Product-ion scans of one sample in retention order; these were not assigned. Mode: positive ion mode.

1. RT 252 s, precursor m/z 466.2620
104.112=667
107.093=446
140.066=604
158.038=561
171.061=446
189.086=489
189.097=547
194.119=475
222.129=677
254.120=619
269.070=532
283.180=806
305.095=532
317.130=432
323.142=590
339.245=504
339.279=460
353.160=504
378.199=999
383.193=820
390.055=475
392.093=576
395.211=460
404.286=489
407.251=532
448.270=532
449.228=504
449.261=734

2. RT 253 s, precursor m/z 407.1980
133.090=442
141.094=512
164.085=400
316.158=519
319.200=667
390.177=999

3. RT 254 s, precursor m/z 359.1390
83.089=302
86.098=336
91.054=999
100.080=277
109.068=445
121.068=517
123.082=319
124.091=445
129.069=378
131.054=403
140.109=344
150.033=554
177.026=319
178.088=579
184.133=269
185.136=311
209.098=302
212.118=336
219.097=302
225.169=344
241.071=277
260.090=370
277.119=487
278.137=799
278.173=353
342.199=410
342.215=277
359.135=319

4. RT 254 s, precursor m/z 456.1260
114.095=64
128.037=40
136.086=69
139.043=23
139.076=24
149.019=149
149.027=164
150.039=47
167.038=29
170.128=29
189.050=84
189.060=113
190.072=25
207.066=975
208.066=34
208.082=69
249.084=52
263.039=27
265.108=999
266.109=153
266.125=112
281.225=73
297.128=42
301.128=31
312.851=22
367.082=39
381.155=63
436.184=23

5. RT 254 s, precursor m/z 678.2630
99.036=52
190.123=60
240.182=33
266.187=36
278.115=32
371.208=39
378.185=66
378.198=93
389.072=34
396.217=39
406.455=28
414.174=38
466.223=31
551.112=29
587.082=59
596.289=34
613.710=48
624.232=30
629.729=33
633.227=37
634.426=34
634.448=71
635.458=34
642.301=50
660.268=999
660.313=66
661.270=298
661.298=41

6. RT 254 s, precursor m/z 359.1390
81.073=330
120.100=358
121.082=415
133.109=387
147.115=311
147.128=311
159.025=311
185.001=349
185.035=415
187.116=302
195.122=405
201.048=358
207.083=377
211.127=424
215.066=368
226.118=999
227.073=660
229.072=500
239.067=311
240.052=330
260.141=396
278.125=585
278.138=697
278.186=688
285.050=377
306.238=359
306.250=424
341.135=330

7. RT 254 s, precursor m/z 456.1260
112.121=27
114.094=23
128.035=53
140.075=21
149.024=205
189.050=41
189.061=38
207.067=654
208.069=38
265.108=999
266.111=127
438.244=25

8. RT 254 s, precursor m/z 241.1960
69.072=232
77.033=139
79.051=132
79.056=278
83.082=172
83.086=261
91.054=388
95.090=125
97.041=105
97.102=105
98.956=94
100.112=999
105.069=250
105.079=102
107.091=122
112.040=128
113.971=119
124.113=128
125.099=139
141.141=145
142.120=132
142.128=408
142.905=176
159.021=198
170.067=130
181.066=128
195.113=255
224.197=122

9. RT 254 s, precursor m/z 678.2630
199.075=116
213.088=81
279.079=89
301.136=103
318.161=66
333.129=94
351.854=79
378.186=96
395.202=86
404.211=84
414.084=66
447.303=74
504.299=71
521.728=101
567.698=74
603.663=185
619.253=96
624.267=66
633.426=115
633.446=240
642.219=94
642.241=203
642.262=98
660.259=999
660.303=74
661.276=359
661.295=157
678.267=853

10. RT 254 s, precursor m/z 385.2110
89.060=128
93.073=118
97.066=163
103.080=208
108.085=131
112.114=190
114.093=999
133.086=104
168.097=134
177.110=99
182.089=147
184.135=104
185.117=99
197.050=118
211.069=102
215.089=115
237.160=110
256.153=131
258.108=99
301.100=115
301.978=123
328.063=163
337.019=222
367.262=107
368.204=169
368.251=169
372.072=115
385.211=807

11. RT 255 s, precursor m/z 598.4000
114.088=214
228.169=281
228.181=219
241.243=231
294.148=208
298.103=298
331.185=231
340.261=321
340.280=372
341.244=999
341.257=253
376.712=236
382.184=231
449.130=248
453.341=214
453.355=362
454.333=433
454.362=332
498.924=433
516.113=321
563.337=248
563.412=214
580.228=242
580.403=794
580.432=367
581.201=304
581.420=405
591.304=619

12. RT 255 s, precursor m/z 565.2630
88.040=392
121.030=607
143.031=323
213.129=313
227.189=519
251.116=284
265.119=294
268.081=372
277.010=284
339.177=284
352.237=744
371.199=441
372.062=402
380.142=999
409.248=362
414.154=372
416.066=304
435.110=313
444.239=500
508.171=323
521.351=323
522.330=392
525.146=353
536.845=313
548.291=509
548.320=862
555.312=402
556.329=294

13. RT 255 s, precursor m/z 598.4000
115.092=300
216.140=270
217.035=270
286.183=466
301.994=270
327.180=398
337.158=383
350.184=323
351.310=488
355.227=391
357.284=534
379.241=488
384.284=376
386.242=278
436.347=316
437.191=376
446.298=624
452.496=376
453.335=338
454.320=503
467.327=398
538.303=406
571.353=308
580.400=999
581.352=383
581.401=971
589.768=286
590.743=413

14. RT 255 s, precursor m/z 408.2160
119.049=283
127.079=317
139.061=262
149.029=255
183.122=262
188.106=262
192.145=354
220.960=375
222.951=496
225.082=262
234.111=999
250.119=276
258.098=291
272.022=255
272.222=411
280.998=969
281.009=300
295.105=269
305.108=341
308.152=305
319.196=408
320.208=283
326.159=375
336.221=439
360.208=432
390.192=347
391.222=900
391.241=276

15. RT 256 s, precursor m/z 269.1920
79.055=106
92.049=97
93.072=78
103.058=61
107.090=117
123.083=61
124.044=106
124.114=709
124.123=168
125.094=88
125.116=157
126.124=63
126.128=149
128.122=63
139.017=91
142.124=999
143.122=75
146.028=63
149.027=61
165.077=65
167.011=63
177.117=171
189.024=61
196.013=63
223.218=195
223.229=69
225.217=61
251.212=61

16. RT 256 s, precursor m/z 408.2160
96.052=302
147.045=181
149.019=305
171.086=190
207.080=203
211.151=215
223.033=248
227.098=196
234.110=348
247.069=170
249.972=190
252.136=227
270.063=194
275.066=186
305.132=174
311.137=194
319.203=194
336.224=550
348.213=265
364.162=244
367.163=256
367.180=178
390.201=182
391.140=368
391.164=273
391.209=179
391.236=306
408.213=999

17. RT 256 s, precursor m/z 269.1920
81.070=114
83.054=148
83.083=89
95.087=104
96.047=156
98.096=94
100.114=166
117.076=186
119.089=89
124.106=379
124.114=622
126.128=329
128.066=250
129.070=94
136.075=104
141.138=143
141.147=104
142.053=104
142.125=999
152.109=195
177.113=101
188.057=116
195.124=255
197.097=109
223.223=124
228.185=94
252.158=116
252.211=166

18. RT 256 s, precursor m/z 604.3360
89.058=333
99.043=159
99.051=540
131.079=207
133.087=999
155.065=159
155.072=584
155.080=131
157.068=159
173.076=162
173.089=151
175.094=146
177.115=260
241.233=136
243.124=149
261.130=191
261.147=144
340.193=133
349.191=215
371.233=197
381.090=215
381.127=151
525.290=130
540.236=146
561.240=133
587.315=335
587.335=154
604.337=546

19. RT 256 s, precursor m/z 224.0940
60.044=116
65.037=86
65.041=154
81.051=64
83.053=76
84.048=135
84.054=61
95.081=95
97.971=736
100.941=82
106.075=64
108.079=113
113.084=64
114.951=67
121.027=639
121.034=336
123.082=70
123.115=76
125.096=168
129.943=107
136.997=79
146.055=70
149.025=999
151.056=70
152.033=64
154.101=82
169.099=73
178.090=76

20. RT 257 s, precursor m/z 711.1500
136.083=34
203.147=24
204.986=29
273.107=29
309.131=44
313.214=26
353.000=58
372.026=32
374.051=31
408.670=29
429.052=999
430.051=145
476.147=24
487.093=192
488.099=96
519.745=40
520.329=29
546.937=34
556.199=43
561.208=85
605.486=26
616.159=31
623.225=26
624.439=65
636.945=27
642.336=31
658.295=32
694.320=46

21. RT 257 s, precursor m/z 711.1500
110.065=57
352.989=56
353.004=29
359.121=26
409.195=26
412.036=32
429.049=999
430.051=74
430.068=145
444.155=33
447.067=24
447.095=38
452.117=28
456.273=48
487.095=389
497.252=28
597.341=33
601.035=29
605.194=26
619.200=27
626.264=25
630.797=28
631.277=43
637.045=36
649.381=40
660.849=33
692.634=24
693.366=35

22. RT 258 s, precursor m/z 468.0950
114.093=26
121.026=25
149.024=999
150.030=25
167.036=190
168.000=31
168.037=36
204.982=668
206.023=115
207.068=529
208.065=47
208.075=42
228.165=26
235.043=32
251.988=25
263.032=31
352.998=509
353.999=60
371.002=49
371.017=29
377.184=28
385.976=161
386.975=34
411.029=37
411.045=159
429.050=747
430.051=72
430.068=55

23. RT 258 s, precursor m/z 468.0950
149.024=999
150.026=51
167.035=181
167.995=44
168.002=41
168.035=24
177.011=23
197.016=38
204.982=556
205.986=24
206.017=40
206.028=66
207.067=435
208.069=57
228.164=28
235.044=67
235.054=29
263.027=73
352.999=531
353.999=44
371.007=67
385.971=92
385.991=62
386.977=43
411.031=64
411.049=50
429.050=781
430.051=99

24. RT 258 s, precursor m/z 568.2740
153.099=63
169.131=75
195.089=179
204.984=85
298.167=58
307.100=71
307.133=131
334.173=63
353.002=177
353.089=58
376.048=94
377.088=162
381.083=89
383.136=108
391.137=65
406.235=58
429.054=999
448.168=85
467.217=56
468.175=100
468.224=137
496.830=106
509.177=69
514.169=56
526.266=79
540.403=89
551.230=60
551.374=96

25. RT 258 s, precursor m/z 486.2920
104.111=24
114.091=308
115.079=33
149.022=25
174.036=50
208.210=44
209.167=47
210.153=51
223.158=34
224.133=27
227.171=31
228.160=592
229.167=80
229.178=42
237.069=32
245.186=123
298.133=51
323.214=25
323.237=27
323.249=22
341.245=999
342.239=32
342.251=75
352.998=30
354.230=24
355.226=45
360.073=28
468.310=41

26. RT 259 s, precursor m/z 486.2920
114.090=229
149.039=44
196.168=47
207.068=74
209.168=54
210.147=114
210.158=102
227.171=53
228.162=999
229.160=55
241.158=41
242.141=97
245.189=187
265.117=68
323.230=76
337.215=64
340.263=89
341.243=775
341.256=259
342.245=116
342.265=45
355.225=235
358.261=38
358.276=75
368.972=63
385.970=39
429.205=43
468.310=93

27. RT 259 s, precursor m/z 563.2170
89.055=37
89.060=106
133.087=248
177.114=56
221.139=24
227.056=33
265.168=44
285.142=23
301.097=999
302.092=26
302.103=46
503.302=23

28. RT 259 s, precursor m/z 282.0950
84.084=106
97.104=120
109.063=106
112.112=101
126.096=89
134.096=185
149.022=122
149.027=240
153.023=87
153.033=141
153.077=178
155.988=94
156.116=129
165.023=380
169.060=103
191.038=462
199.092=94
201.085=106
207.065=103
209.048=999
210.047=148
210.058=89
210.130=89
223.028=103
223.054=91
227.060=996
228.059=140
264.194=82

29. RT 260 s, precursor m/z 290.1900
81.042=89
95.061=81
103.045=64
109.100=57
114.092=70
116.113=59
149.114=100
151.091=53
161.058=56
163.122=999
163.138=148
164.127=155
169.114=83
173.022=57
174.110=69
178.123=91
178.924=97
191.035=659
205.031=73
208.101=151
208.144=326
209.002=96
209.134=241
223.152=59
232.027=70
249.074=61
273.208=81
274.708=62

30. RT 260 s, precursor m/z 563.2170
87.045=46
87.052=34
89.059=600
131.069=55
133.087=999
175.098=20
177.109=181
177.117=197
179.131=21
257.097=20
301.073=23
301.098=919
302.086=23
302.099=67
309.198=22
445.245=27
457.009=22
459.279=32
503.287=23
547.332=82

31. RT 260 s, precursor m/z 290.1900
82.053=46
82.074=30
107.059=34
108.095=29
119.089=28
148.080=24
156.096=36
158.992=52
163.124=999
164.109=25
174.055=37
180.114=38
190.024=24
191.026=44
191.040=122
193.067=94
196.178=42
208.092=53
208.139=70
208.146=28
209.061=32
209.136=65
209.144=36
216.082=26
224.113=34
249.077=27
263.078=28
272.215=42

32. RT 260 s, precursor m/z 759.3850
120.050=337
121.090=441
158.088=480
221.029=324
237.079=675
295.186=999
381.132=636
407.049=506
435.197=428
449.075=389
486.318=415
498.295=324
512.395=337
544.542=324
580.373=571
592.310=597
595.214=688
625.050=493
629.281=415
631.300=415
706.426=363
713.362=376
715.298=389
716.424=350
723.335=415
749.012=831
750.363=934
750.613=363

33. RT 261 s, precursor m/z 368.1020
98.068=191
122.979=211
127.042=245
132.051=211
140.076=244
149.029=999
150.025=187
154.091=170
164.114=435
167.031=211
182.120=245
192.111=170
198.150=178
204.984=491
213.013=253
222.958=514
223.047=274
237.982=182
240.106=178
254.102=207
268.094=182
276.158=174
280.070=231
286.108=573
286.158=195
337.011=187
350.229=199
355.029=228

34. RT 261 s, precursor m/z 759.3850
257.011=423
270.147=423
281.059=559
323.178=474
365.133=423
379.045=457
394.222=423
429.053=610
432.053=474
433.054=576
462.351=406
469.098=474
487.111=423
501.274=474
502.236=440
507.155=898
528.317=729
536.177=610
551.242=999
598.148=559
636.266=762
667.372=542
679.155=440
697.332=508
730.757=881
738.848=576
746.615=559
750.320=440

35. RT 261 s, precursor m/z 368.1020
81.070=353
92.059=244
111.063=338
112.124=319
114.094=219
148.087=343
149.029=999
182.096=244
184.104=353
204.976=690
204.988=538
212.065=452
220.057=244
225.195=512
241.020=258
252.156=293
253.207=258
268.092=288
269.136=371
278.182=258
281.002=368
286.094=234
287.149=303
311.113=273
327.137=224
337.017=473
338.027=220
341.179=293

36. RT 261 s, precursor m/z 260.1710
80.053=131
83.092=222
91.074=126
93.071=126
97.040=999
105.068=126
107.057=182
107.089=212
108.060=187
112.087=212
120.047=136
122.095=156
122.976=151
134.065=257
134.109=124
140.068=126
149.030=141
158.097=272
176.100=131
179.121=962
179.127=483
182.154=121
191.067=166
205.085=207
205.978=121
215.051=182
217.073=207
220.078=207

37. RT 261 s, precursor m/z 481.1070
114.094=192
207.065=147
215.088=64
252.107=153
255.087=105
297.155=127
299.922=164
302.159=89
333.057=393
333.074=77
334.082=132
334.107=65
337.050=79
352.996=150
363.104=71
365.120=999
365.138=158
366.107=78
366.132=255
366.224=66
391.140=164
392.125=74
429.189=98
441.111=103
463.117=137
463.143=84
464.237=79
464.261=118

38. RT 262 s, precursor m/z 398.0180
97.072=146
163.042=120
207.070=149
211.077=295
214.142=151
239.112=133
251.145=122
252.169=130
265.109=106
265.131=114
267.024=202
267.082=122
269.161=199
270.139=160
285.046=120
296.134=112
298.114=155
303.224=194
311.013=167
311.028=146
329.023=274
355.841=122
357.012=681
357.027=999
380.242=283
381.017=114
381.180=116
381.197=114

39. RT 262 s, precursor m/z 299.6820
79.059=139
100.121=256
111.049=216
114.093=999
119.087=133
141.114=241
142.171=194
148.124=358
163.107=173
174.066=167
182.153=190
196.167=135
199.184=277
201.094=231
204.011=133
208.115=275
211.022=133
211.158=185
212.150=167
213.206=197
216.070=219
217.073=312
217.990=148
218.075=182
218.107=153
218.123=157
225.154=157
286.051=336

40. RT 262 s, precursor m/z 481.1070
116.053=75
149.023=99
179.051=75
211.065=90
213.116=97
225.090=76
237.127=80
277.070=71
283.129=114
286.146=73
315.127=112
333.049=168
333.067=183
334.091=132
349.203=71
351.071=71
352.998=210
363.097=180
364.116=110
365.117=999
365.133=537
366.137=86
368.087=66
391.156=146
405.153=69
419.199=81
463.112=106
463.129=156

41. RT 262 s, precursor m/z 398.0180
68.049=97
89.057=97
101.062=93
112.117=343
114.098=135
116.072=93
149.027=262
167.034=143
207.062=293
209.082=97
215.060=210
219.145=93
220.194=95
221.108=112
266.102=108
266.112=135
267.022=108
273.176=105
299.139=133
311.016=141
321.176=221
335.028=108
357.020=999
357.044=110
358.017=208
358.037=322
366.199=105
381.192=165

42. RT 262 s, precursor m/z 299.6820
69.049=78
79.978=80
93.077=76
100.119=84
101.086=140
101.124=71
110.067=73
112.109=100
114.092=999
135.091=100
141.115=464
145.145=78
148.120=84
149.106=238
154.117=87
155.130=124
159.036=71
182.154=200
196.170=136
201.060=80
204.986=80
217.064=136
217.099=116
218.122=134
225.145=89
226.087=102
229.173=111
265.102=78

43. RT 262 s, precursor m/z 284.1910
81.070=58
93.071=81
95.088=41
107.088=53
121.101=60
123.117=27
131.085=64
138.129=153
139.113=21
148.108=24
148.114=54
149.024=27
149.096=34
166.122=786
167.127=58
184.133=999
185.137=45
202.142=24
204.979=74

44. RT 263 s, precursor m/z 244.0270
91.054=32
93.072=28
98.104=33
99.042=46
101.045=30
104.052=28
104.060=67
110.979=82
127.049=79
127.064=34
154.068=474
155.066=84
156.082=617
156.089=155
157.078=102
163.096=28
171.120=26
172.074=139
172.082=127
172.117=72
186.079=27
198.094=54
200.072=999
201.068=29
201.085=48
210.084=28
213.112=29
229.117=28

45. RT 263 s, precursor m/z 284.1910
81.070=59
83.088=25
84.044=21
91.055=26
93.071=78
95.086=35
107.086=46
109.102=20
121.103=71
131.087=50
138.129=143
139.109=26
139.117=21
148.113=80
149.096=30
166.122=850
167.108=40
167.128=37
184.133=999
185.139=107
202.145=42
204.982=90

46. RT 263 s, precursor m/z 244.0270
78.040=71
81.067=77
83.085=148
84.081=95
99.048=118
101.020=106
103.054=121
103.060=101
104.046=115
120.095=74
122.022=125
128.064=216
154.061=192
154.068=847
155.069=112
156.078=373
156.088=286
157.083=248
158.978=80
160.080=89
172.075=488
172.089=163
179.056=100
182.156=77
184.067=106
186.059=112
189.054=89
200.071=999

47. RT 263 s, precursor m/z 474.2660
89.057=117
89.064=294
102.970=117
111.051=141
127.075=774
127.084=153
133.082=410
133.089=756
133.099=150
134.084=168
149.027=132
167.039=165
175.092=126
177.117=204
189.063=219
204.985=120
227.051=179
227.058=175
264.998=129
283.173=186
292.165=120
320.191=159
326.175=156
343.160=123
429.019=225
430.279=132
457.229=147
474.267=999

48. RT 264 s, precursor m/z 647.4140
87.041=170
89.059=353
89.063=311
90.069=202
99.047=730
100.114=161
127.043=148
133.084=390
155.075=215
173.049=139
201.133=305
243.114=211
283.180=148
293.097=139
300.061=139
326.211=143
341.112=188
353.142=166
363.066=184
447.112=157
535.283=202
539.684=130
567.364=228
581.287=130
585.285=999
587.336=139
631.366=663
632.356=151

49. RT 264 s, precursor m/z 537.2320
121.092=700
134.050=712
147.039=620
150.026=999
155.085=379
197.062=608
199.146=390
207.070=562
209.081=356
215.073=402
231.021=643
243.068=402
295.056=482
304.060=367
308.134=712
312.119=367
314.159=379
336.133=436
353.803=448
355.091=379
366.218=367
376.272=402
407.192=735
431.106=539
465.294=436
491.257=367
494.303=471
519.195=517

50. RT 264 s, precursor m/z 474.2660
127.081=435
131.015=195
133.085=999
133.092=320
177.116=369
181.030=195
245.037=369
300.192=302
317.202=236
337.043=236
349.112=394
359.190=236
368.116=302
393.115=251
402.246=359
413.157=236
415.125=430
416.141=220
427.170=271
428.256=287
431.197=205
431.252=256
433.130=225
434.029=225
434.142=236
439.247=430
457.161=205
474.267=304

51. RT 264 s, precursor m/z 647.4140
89.062=600
95.052=175
99.052=175
125.058=179
131.070=175
132.978=172
133.085=690
144.064=183
173.077=250
177.114=495
177.125=292
239.145=168
239.157=344
287.152=226
305.159=168
305.170=232
331.169=203
343.108=160
382.283=207
393.213=164
400.866=152
406.722=160
459.066=226
484.142=164
586.316=164
618.353=257
623.257=273
631.357=999

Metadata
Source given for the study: cover crops
Preparation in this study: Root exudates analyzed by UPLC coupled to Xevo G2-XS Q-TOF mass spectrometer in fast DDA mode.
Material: root exudate
Project: CoverCrop RootExudates LCMS/MS DDA
Repository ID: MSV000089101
